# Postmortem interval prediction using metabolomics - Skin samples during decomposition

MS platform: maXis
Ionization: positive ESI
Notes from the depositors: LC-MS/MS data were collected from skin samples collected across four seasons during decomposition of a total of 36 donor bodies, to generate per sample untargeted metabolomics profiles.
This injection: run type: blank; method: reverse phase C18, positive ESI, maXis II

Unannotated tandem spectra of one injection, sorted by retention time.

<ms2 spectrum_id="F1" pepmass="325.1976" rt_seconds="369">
<mzs>149.0657 175.1130 197.0128 213.1463 253.1789 265.2542 323.0909 323.2779 325.1939</mzs>
<intensities>19 25 14 17 24 16 15 8 100</intensities>
</ms2>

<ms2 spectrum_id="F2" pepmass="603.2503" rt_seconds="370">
<mzs>88.0474 233.0750 261.1073 262.1111 289.1291 291.0757 337.0959 365.0641 365.1378 366.0874 366.1476 367.1327 395.0232 395.0617 408.0706 413.0154 416.2410 541.3185 563.1642 583.2983</mzs>
<intensities>8 14 22 8 5 6 23 13 100 5 25 5 4 7 4 4 5 4 5 4</intensities>
</ms2>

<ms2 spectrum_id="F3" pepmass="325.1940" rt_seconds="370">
<mzs>160.9891 163.0838 180.0841 185.1329 199.1648 200.9909 265.1737 265.2501 267.1232 283.2739 285.1000 303.0274 307.2499 323.1493 323.2518 325.1922</mzs>
<intensities>15 12 5 25 21 16 12 42 17 19 10 14 15 11 13 100</intensities>
</ms2>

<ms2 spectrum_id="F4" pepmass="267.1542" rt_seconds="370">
<mzs>112.0783 211.0977 227.0664 249.1291 261.0445 265.2574 267.1560</mzs>
<intensities>5 9 15 11 11 7 100</intensities>
</ms2>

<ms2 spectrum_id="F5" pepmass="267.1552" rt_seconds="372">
<mzs>84.0934 111.0408 111.0895 123.1213 152.1101 171.0912 231.1202 244.0154 265.1489 265.2534 267.1568</mzs>
<intensities>10 10 8 8 11 8 9 3 9 16 100</intensities>
</ms2>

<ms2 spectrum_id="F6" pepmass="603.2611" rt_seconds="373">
<mzs>177.1335 179.1586 233.0779 249.1367 259.0881 261.0911 261.1101 262.1050 289.1399 337.1107 365.1330 366.1145 366.1427 367.1165 370.1153 407.1836 567.3614</mzs>
<intensities>6 5 5 5 6 13 10 10 4 29 100 11 25 6 6 6 4</intensities>
</ms2>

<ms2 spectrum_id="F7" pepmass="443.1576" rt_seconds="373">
<mzs>163.0703 216.9077 233.0449 233.0768 234.0561 311.2554 315.1150 321.2340 372.9923 399.0829 408.0502 422.1412 435.1296 436.9159</mzs>
<intensities>13 13 8 100 12 9 15 11 7 8 7 7 8 9</intensities>
</ms2>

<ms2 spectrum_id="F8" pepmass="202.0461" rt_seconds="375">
<mzs>87.0366 145.1212 179.0015 185.1160 202.0464</mzs>
<intensities>8 10 8 9 100</intensities>
</ms2>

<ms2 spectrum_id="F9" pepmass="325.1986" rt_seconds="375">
<mzs>149.1310 239.0690 241.1967 265.2495 283.2547 284.2716 286.2828 291.1463 323.1812 325.1993</mzs>
<intensities>9 12 11 5 10 11 8 7 22 100</intensities>
</ms2>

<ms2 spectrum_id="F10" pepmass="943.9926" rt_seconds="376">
<mzs>193.1049 233.0759 261.1077 300.1836 333.1902 333.9342 337.1015 341.2081 359.1840 387.8723 411.0261 428.8730 471.0747 477.0397 523.1285 544.2630 649.2925 695.1602 897.1370 943.9954</mzs>
<intensities>12 11 13 5 7 7 8 11 6 6 8 3 8 3 6 7 11 6 5 100</intensities>
</ms2>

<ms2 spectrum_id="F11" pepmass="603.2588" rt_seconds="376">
<mzs>202.1718 234.0831 259.1079 260.0757 261.0846 261.1109 261.1430 262.9968 313.2316 326.1999 337.0871 338.1112 339.1113 347.0207 363.1789 365.1007 365.1296 366.1015 366.1391 367.1279 395.0374 395.1867 403.9592 407.0560 417.0762 509.2953 601.2805</mzs>
<intensities>6 5 5 6 9 20 5 6 6 6 35 10 9 7 6 18 100 14 14 5 5 6 4 5 7 6 4</intensities>
</ms2>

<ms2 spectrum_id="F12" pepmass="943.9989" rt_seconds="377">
<mzs>81.0338 97.0698 230.1264 295.2083 297.1307 297.1787 337.0996 366.1370 377.2072 393.2101 424.2153 463.2858 466.3084 470.9821 474.2453 489.2741 547.3510 566.0288 630.9393 659.3458 680.2195 684.3887 734.8818 754.1957 943.9960</mzs>
<intensities>17 24 15 12 11 4 16 13 12 11 9 15 13 6 12 4 8 6 14 11 10 11 8 9 100</intensities>
</ms2>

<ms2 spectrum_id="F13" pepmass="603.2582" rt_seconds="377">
<mzs>179.0220 199.1326 233.0830 261.1038 262.1193 291.1257 303.1055 337.0759 337.1057 337.1917 339.2278 365.0472 365.1347 365.1804 366.1360 391.0697 395.0626 401.1039 407.0616 409.0600 483.0571 545.3446 600.1807 601.1926</mzs>
<intensities>4 10 7 46 6 7 6 8 38 9 6 6 100 7 28 8 7 8 6 9 5 6 5 6</intensities>
</ms2>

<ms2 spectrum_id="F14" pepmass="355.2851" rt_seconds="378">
<mzs>105.0299 227.1176 239.1383 243.2139 244.2181 256.9847 313.3067 319.2038 331.0681 331.2590 331.2953 332.2983</mzs>
<intensities>99 52 75 61 44 63 37 100 63 61 79 72</intensities>
</ms2>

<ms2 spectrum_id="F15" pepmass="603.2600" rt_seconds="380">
<mzs>203.0657 233.0879 260.9878 261.0321 261.0656 261.1127 262.0993 291.1165 292.8015 312.0411 318.9179 337.1073 337.9404 338.1044 339.0969 343.0158 365.0354 365.1313 365.8054 366.0427 366.0929 366.1351 367.1368 395.0592 409.0673 473.0185 486.1687 564.2067</mzs>
<intensities>10 13 12 7 15 65 7 11 6 5 6 23 6 8 5 6 19 100 5 5 25 15 7 14 9 5 5 8</intensities>
</ms2>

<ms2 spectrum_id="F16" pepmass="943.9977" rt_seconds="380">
<mzs>93.0705 128.0766 177.0913 197.1207 201.0061 241.1548 247.1272 261.0873 365.1426 395.0545 406.0448 427.1759 431.7839 517.3824 519.2824 527.3029 565.7514 628.8716 631.8195 631.9221 678.9986 730.9960 784.8915 790.8441 900.2720 901.4927 902.5095 943.9944</mzs>
<intensities>12 17 7 11 13 9 7 11 10 8 8 8 6 6 6 7 4 8 9 9 7 5 8 15 11 7 6 100</intensities>
</ms2>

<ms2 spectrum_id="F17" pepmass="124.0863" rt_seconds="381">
<mzs>123.0869 124.0871</mzs>
<intensities>8 100</intensities>
</ms2>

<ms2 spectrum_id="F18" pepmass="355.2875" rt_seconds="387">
<mzs>313.2553 314.2802 331.3094 353.2155 353.2776 355.2905</mzs>
<intensities>12 13 36 20 18 100</intensities>
</ms2>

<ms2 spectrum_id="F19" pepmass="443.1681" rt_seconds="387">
<mzs>227.1390 230.1262 233.0340 233.0796 233.9739 234.0710 315.0819 365.1099 365.1458</mzs>
<intensities>18 5 9 100 4 34 13 8 8</intensities>
</ms2>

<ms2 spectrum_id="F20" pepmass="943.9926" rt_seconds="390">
<mzs>169.0947 189.1267 193.1190 198.8418 251.1663 259.1234 291.1902 293.1771 337.0690 337.0991 338.1112 351.1729 365.1436 385.2314 389.1778 417.1245 431.2506 493.2646 498.2689 506.1970 507.1207 559.0770 582.7547 603.8776 627.3911 899.3563 943.9892</mzs>
<intensities>11 21 17 14 15 14 16 15 10 27 7 10 11 5 15 14 21 11 19 11 9 10 9 10 6 8 100</intensities>
</ms2>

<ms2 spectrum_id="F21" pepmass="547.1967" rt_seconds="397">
<mzs>233.0755 337.1033 338.1082</mzs>
<intensities>18 100 15</intensities>
</ms2>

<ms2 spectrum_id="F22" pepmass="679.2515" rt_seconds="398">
<mzs>337.1042 338.1101 365.1348 366.1358</mzs>
<intensities>49 6 100 21</intensities>
</ms2>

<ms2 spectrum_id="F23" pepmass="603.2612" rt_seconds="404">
<mzs>179.0607 204.0436 261.1120 261.9946 263.1298 293.1510 337.0375 337.0854 337.1093 338.1129 365.1369 366.0645 366.1209 393.1891 395.0626</mzs>
<intensities>10 8 43 5 8 12 6 18 31 7 100 6 18 6 5</intensities>
</ms2>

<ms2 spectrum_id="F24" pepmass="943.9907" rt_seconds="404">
<mzs>198.8641 265.1799 269.0426 299.1572 310.9630 337.1007 338.1042 356.1455 359.1929 365.1370 425.1238 428.1802 444.0545 444.1486 527.1729 577.9511 630.3500 643.1242 665.4417 737.0771 756.1815 943.9950</mzs>
<intensities>14 16 20 14 12 16 8 13 14 13 12 16 18 12 13 8 11 14 8 10 7 100</intensities>
</ms2>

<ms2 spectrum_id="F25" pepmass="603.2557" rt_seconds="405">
<mzs>164.0788 182.2189 233.0777 234.0715 261.1082 262.1142 290.1119 337.0619 337.0966 338.0654 364.8858 365.0447 365.0920 365.1338 366.0793 366.1410 367.1767 385.8459 393.0277 395.0309 395.0640 409.0630 411.0450 451.0325 599.1728 603.2468</mzs>
<intensities>5 6 9 7 68 5 10 9 34 7 5 6 38 100 8 39 11 6 21 8 9 7 5 10 5 6</intensities>
</ms2>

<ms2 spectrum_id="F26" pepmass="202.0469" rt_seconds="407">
<mzs>159.9453 177.9748 202.0434</mzs>
<intensities>4 6 100</intensities>
</ms2>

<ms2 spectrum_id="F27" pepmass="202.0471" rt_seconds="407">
<mzs>89.9574 143.1857 155.0842 183.0652 185.1140 202.0495</mzs>
<intensities>14 8 18 14 16 100</intensities>
</ms2>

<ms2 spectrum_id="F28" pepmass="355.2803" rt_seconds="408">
<mzs>111.1063 131.0914 132.0844 139.1146 237.1297 253.2668 293.2741 313.2972 332.2412 332.2882 332.3094 333.2857 353.2067 355.2756</mzs>
<intensities>25 49 18 32 16 13 15 36 15 16 13 19 4 100</intensities>
</ms2>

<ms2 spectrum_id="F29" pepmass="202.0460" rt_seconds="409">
<mzs>148.9549 165.0618 184.1184 202.0460</mzs>
<intensities>17 16 13 100</intensities>
</ms2>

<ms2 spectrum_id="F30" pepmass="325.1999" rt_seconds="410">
<mzs>82.9480 108.0857 126.0659 212.0117 266.2644 267.2686 269.1742 281.0393 283.2415 283.2700 285.2571 323.1202 323.1537</mzs>
<intensities>85 81 100 68 59 45 45 58 55 60 59 30 34</intensities>
</ms2>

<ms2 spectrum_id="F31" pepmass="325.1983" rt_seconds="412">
<mzs>98.9639 157.1651 227.1804 265.1492 265.2499 269.1405 283.2820 288.9362 323.1732 325.1994</mzs>
<intensities>9 12 9 12 8 11 15 10 9 100</intensities>
</ms2>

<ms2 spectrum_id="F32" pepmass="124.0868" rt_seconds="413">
<mzs>79.0580 124.0848</mzs>
<intensities>15 100</intensities>
</ms2>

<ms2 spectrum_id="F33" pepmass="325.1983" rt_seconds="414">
<mzs>193.9891 195.0982 213.1885 219.0908 247.2375 251.1604 286.0648</mzs>
<intensities>55 37 65 58 87 88 100</intensities>
</ms2>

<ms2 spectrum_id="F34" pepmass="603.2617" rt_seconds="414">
<mzs>233.0165 233.0820 259.1059 261.0855 261.1104 289.1213 291.1496 292.0508 337.1049 365.0316 365.1306 366.0711 366.1450 367.1422 391.0575 394.0646 409.0332</mzs>
<intensities>8 30 11 23 16 11 10 7 53 18 100 13 40 11 11 6 7</intensities>
</ms2>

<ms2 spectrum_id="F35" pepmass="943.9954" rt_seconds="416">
<mzs>237.0475 254.9932 291.1166 337.1063 365.1296 413.0058 417.2287 425.8782 429.2755 459.1286 477.0107 511.0969 520.4549 561.3890 566.2101 634.8863 738.1669 790.9813 924.5544 926.6028 943.9937</mzs>
<intensities>18 14 13 33 17 11 21 11 17 9 11 6 5 12 11 18 8 9 8 15 100</intensities>
</ms2>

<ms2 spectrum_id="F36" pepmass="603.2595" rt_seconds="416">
<mzs>195.1334 233.0824 259.1132 260.9822 261.1108 262.1133 265.0694 332.9921 337.1086 338.0975 365.1380 366.1338</mzs>
<intensities>6 8 7 6 16 10 6 4 13 6 100 33</intensities>
</ms2>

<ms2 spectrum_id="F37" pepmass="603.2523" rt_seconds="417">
<mzs>217.0872 233.0728 243.1067 244.1201 261.1120 261.9668 262.1162 265.2534 277.0707 291.1158 337.0977 365.0659 365.1329 365.4202 366.0338 366.0740 366.0921 366.1404 367.1472 373.0528 395.0580 395.0935 488.8914</mzs>
<intensities>6 9 8 7 26 5 9 7 8 6 27 10 100 4 5 9 10 13 8 6 11 6 5</intensities>
</ms2>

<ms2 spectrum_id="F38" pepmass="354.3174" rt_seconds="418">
<mzs>89.0544 89.0648 96.0077 109.1042 113.0823 147.0911 149.0498 183.1338 217.0882 283.2569 297.2579 313.2955 331.2852 331.3043 332.2933 349.3221 352.2227 354.3144</mzs>
<intensities>25 17 22 22 22 16 20 9 19 22 15 14 57 85 17 14 15 100</intensities>
</ms2>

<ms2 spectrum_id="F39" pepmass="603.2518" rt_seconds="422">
<mzs>216.1085 244.1088 260.0972 261.0844 261.1112 262.1133 268.1846 285.9752 286.1067 288.0654 289.1541 321.2145 337.0692 337.1112 365.0305 365.1052 365.1372 366.1393 367.0354 367.7782 491.1191 560.1242 600.1046</mzs>
<intensities>7 6 6 13 27 5 5 7 8 7 5 5 5 21 6 56 100 22 5 5 8 7 5</intensities>
</ms2>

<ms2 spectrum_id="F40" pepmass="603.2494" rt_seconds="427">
<mzs>228.9902 233.0755 261.0750 261.1069 262.0858 262.1122 287.0674 289.1462 291.1163 296.2523 301.8627 337.0877 341.2102 365.0614 365.1356 366.0873 366.1195 366.1547 367.1406 389.2627 407.0637 411.0595 435.0237 569.2193</mzs>
<intensities>11 8 9 30 8 21 8 10 6 7 8 19 6 24 100 5 13 10 11 7 9 6 5 6</intensities>
</ms2>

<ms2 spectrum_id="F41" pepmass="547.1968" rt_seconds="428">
<mzs>233.0787 337.1042 338.1022</mzs>
<intensities>13 100 13</intensities>
</ms2>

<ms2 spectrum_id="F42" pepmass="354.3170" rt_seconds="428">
<mzs>97.0457 117.0717 177.1101 181.0516 219.1079 231.1467 257.0934 283.0227 331.3091 332.2285 332.2806 338.3268 339.3405 349.3246 354.3214</mzs>
<intensities>53 45 31 50 45 55 36 38 100 23 36 34 17 41 63</intensities>
</ms2>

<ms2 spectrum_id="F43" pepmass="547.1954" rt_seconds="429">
<mzs>233.0776 337.0376 337.1041 338.1079</mzs>
<intensities>11 4 100 15</intensities>
</ms2>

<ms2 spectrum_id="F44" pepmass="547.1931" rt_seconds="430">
<mzs>233.0745 234.0820 337.1027 338.1095 339.1109</mzs>
<intensities>15 6 100 17 5</intensities>
</ms2>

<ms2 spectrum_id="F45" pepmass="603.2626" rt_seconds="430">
<mzs>233.0519 233.0720 256.8165 261.1115 261.2166 287.1291 289.1498 291.0429 331.2043 337.1005 338.0975 365.1342 366.1319</mzs>
<intensities>4 5 4 24 5 5 14 5 4 17 5 100 14</intensities>
</ms2>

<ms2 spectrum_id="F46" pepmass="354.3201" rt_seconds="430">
<mzs>109.0338 222.0574 313.2928 329.3628 331.2908 332.2977 337.2960 352.2219</mzs>
<intensities>53 49 54 10 84 100 25 41</intensities>
</ms2>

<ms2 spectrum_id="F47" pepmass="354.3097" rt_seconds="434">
<mzs>148.0847 149.0932 210.9493 215.1139 234.0829 267.2624 325.0337 331.2850 332.2995 349.0132 354.3109</mzs>
<intensities>21 6 25 14 18 12 17 29 33 6 100</intensities>
</ms2>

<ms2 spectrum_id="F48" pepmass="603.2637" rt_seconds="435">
<mzs>261.0549 261.1075 261.2179 262.1185 289.1474 291.1613 322.8884 337.1041 365.0924 365.1373 366.1433 367.1363 393.2931 410.0650 411.0613 445.0114 601.3130</mzs>
<intensities>6 9 5 6 4 8 4 20 17 100 15 7 4 6 7 4 6</intensities>
</ms2>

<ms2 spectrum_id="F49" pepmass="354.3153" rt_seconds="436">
<mzs>99.0654 113.1391 133.0960 240.9081 267.0525 285.0739 293.1848 331.2316 331.3045 332.2513 350.3355 352.1364 352.2024</mzs>
<intensities>24 22 14 15 16 25 26 14 100 13 14 12 16</intensities>
</ms2>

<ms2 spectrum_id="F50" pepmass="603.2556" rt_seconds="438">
<mzs>173.0746 232.0726 243.1070 261.0401 261.0896 261.1249 262.0869 263.1228 264.9570 289.1328 323.9675 337.0564 337.1075 338.1024 357.2296 364.9290 365.0743 365.1390 366.1154 366.1487 367.1592 368.1573 505.0214 532.2443</mzs>
<intensities>8 5 6 8 11 8 7 5 12 9 6 9 11 7 6 6 12 100 16 12 4 5 4 4</intensities>
</ms2>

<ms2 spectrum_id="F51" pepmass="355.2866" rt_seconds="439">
<mzs>131.0818 216.0343 295.2695 313.2940 314.2964 331.2535 331.2987 332.2912 338.0875 349.2454 349.3065 353.2500 353.2786 353.4232 355.2908</mzs>
<intensities>13 13 15 18 25 12 40 28 18 5 15 20 15 6 100</intensities>
</ms2>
